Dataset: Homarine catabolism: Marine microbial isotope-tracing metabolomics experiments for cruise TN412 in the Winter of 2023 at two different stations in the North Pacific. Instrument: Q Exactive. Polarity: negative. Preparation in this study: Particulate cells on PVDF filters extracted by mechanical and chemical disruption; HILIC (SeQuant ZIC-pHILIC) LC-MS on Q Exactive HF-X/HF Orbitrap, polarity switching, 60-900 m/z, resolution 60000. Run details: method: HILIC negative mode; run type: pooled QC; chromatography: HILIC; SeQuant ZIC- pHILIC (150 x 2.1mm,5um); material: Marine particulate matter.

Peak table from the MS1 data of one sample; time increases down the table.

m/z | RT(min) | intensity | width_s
61.001 | 16.85 | 2.7e5 | 10
71.013 | 16.85 | 4.3e4 | 59
83.024 | 16.97 | 3.4e5 | 5
109.040 | 16.97 | 2.3e5 | 5
107.035 | 16.97 | 2.0e5 | 6
91.029 | 16.97 | 1.7e5 | 5
68.013 | 16.97 | 1.4e5 | 7
92.024 | 16.97 | 1.1e5 | 8
82.029 | 16.97 | 6.3e4 | 12
122.035 | 16.97 | 6.1e4 | 7
243.932 | 16.97 | 5.0e4 | 27
237.124 | 16.97 | 4.3e4 | 47
158.963 | 16.98 | 5.4e4 | 19
221.439 | 16.98 | 4.3e4 | 12
106.040 | 17.03 | 4.1e5 | 4
61.001 | 17.03 | 3.2e5 | 42
61.996 | 17.03 | 3.1e5 | 25
134.981 | 17.04 | 2.8e5 | 65
90.970 | 17.06 | 4.4e5 | 90
75.993 | 17.11 | 4.6e5 | 255
117.928 | 17.12 | 1.6e5 | 58
118.926 | 17.14 | 5.0e4 | 52
61.001 | 17.17 | 2.6e5 | 8
208.948 | 17.17 | 4.3e4 | 71
133.984 | 17.20 | 2.5e5 | 107
214.082 | 17.20 | 1.1e5 | 33
76.990 | 17.22 | 5.0e5 | 14
106.040 | 17.25 | 3.6e5 | 5
61.002 | 17.25 | 1.9e5 | 4
114.933 | 17.25 | 8.0e4 | 57
243.434 | 17.26 | 4.4e4 | 9
148.961 | 17.31 | 1.1e5 | 79
194.906 | 17.31 | 8.0e4 | 54
99.925 | 17.31 | 6.9e4 | 30
222.437 | 17.32 | 4.3e4 | 20
91.021 | 17.34 | 1.4e5 | 83
61.017 | 17.36 | 8.6e4 | 23
156.000 | 17.36 | 6.5e4 | 12
66.009 | 17.37 | 5.1e4 | 9
187.958 | 17.40 | 5.5e4 | 5
242.933 | 17.40 | 5.3e4 | 34
92.024 | 17.42 | 7.7e4 | 12
105.045 | 17.42 | 5.3e4 | 14
163.062 | 17.42 | 5.1e4 | 12
165.019 | 17.48 | 1.2e5 | 11
61.036 | 17.48 | 7.5e4 | 37
109.040 | 17.50 | 1.9e5 | 14
107.035 | 17.50 | 1.4e5 | 11
91.029 | 17.50 | 1.4e5 | 15
132.056 | 17.50 | 9.4e4 | 10
136.051 | 17.50 | 6.3e4 | 8
82.029 | 17.50 | 6.2e4 | 6
81.045 | 17.50 | 4.6e4 | 11
110.035 | 17.50 | 4.6e4 | 10
61.027 | 17.53 | 5.7e4 | 30
209.009 | 17.54 | 2.4e5 | 10
354.882 | 17.57 | 4.7e4 | 9
61.001 | 17.64 | 2.3e5 | 5
221.943 | 17.68 | 4.3e4 | 12
214.082 | 17.74 | 9.7e4 | 7
114.933 | 17.76 | 1.7e5 | 14
118.926 | 17.76 | 9.2e4 | 16
117.928 | 17.77 | 3.5e5 | 14
194.906 | 17.77 | 1.6e5 | 10
99.925 | 17.77 | 1.1e5 | 13
61.027 | 17.77 | 5.8e4 | 17
120.056 | 17.81 | 2.3e5 | 5
134.035 | 17.81 | 1.4e5 | 5
130.040 | 17.81 | 1.3e5 | 5
163.062 | 17.81 | 1.3e5 | 6
150.066 | 17.81 | 9.0e4 | 5
121.040 | 17.81 | 7.9e4 | 7
162.067 | 17.81 | 7.5e4 | 6
144.056 | 17.81 | 6.9e4 | 7
160.051 | 17.81 | 6.2e4 | 4
134.894 | 17.81 | 5.3e4 | 6
107.035 | 17.82 | 5.0e5 | 5
91.029 | 17.82 | 4.5e5 | 5
132.056 | 17.82 | 3.1e5 | 5
68.013 | 17.82 | 3.1e5 | 5
92.024 | 17.82 | 2.3e5 | 5
82.040 | 17.82 | 2.0e5 | 5
148.051 | 17.82 | 1.7e5 | 5
136.051 | 17.82 | 1.6e5 | 7
122.035 | 17.82 | 1.5e5 | 5
82.029 | 17.82 | 1.5e5 | 5
95.024 | 17.82 | 1.4e5 | 6
107.024 | 17.82 | 1.2e5 | 7
123.055 | 17.82 | 1.2e5 | 12
110.035 | 17.82 | 1.1e5 | 6
66.008 | 17.82 | 1.0e5 | 15
159.067 | 17.82 | 9.9e4 | 6
124.051 | 17.82 | 9.4e4 | 15
65.997 | 17.82 | 9.0e4 | 16
111.055 | 17.82 | 8.4e4 | 14
108.019 | 17.82 | 7.6e4 | 15
93.008 | 17.82 | 7.1e4 | 14
116.024 | 17.82 | 6.9e4 | 4
125.035 | 17.82 | 6.7e4 | 6
138.066 | 17.82 | 6.5e4 | 6
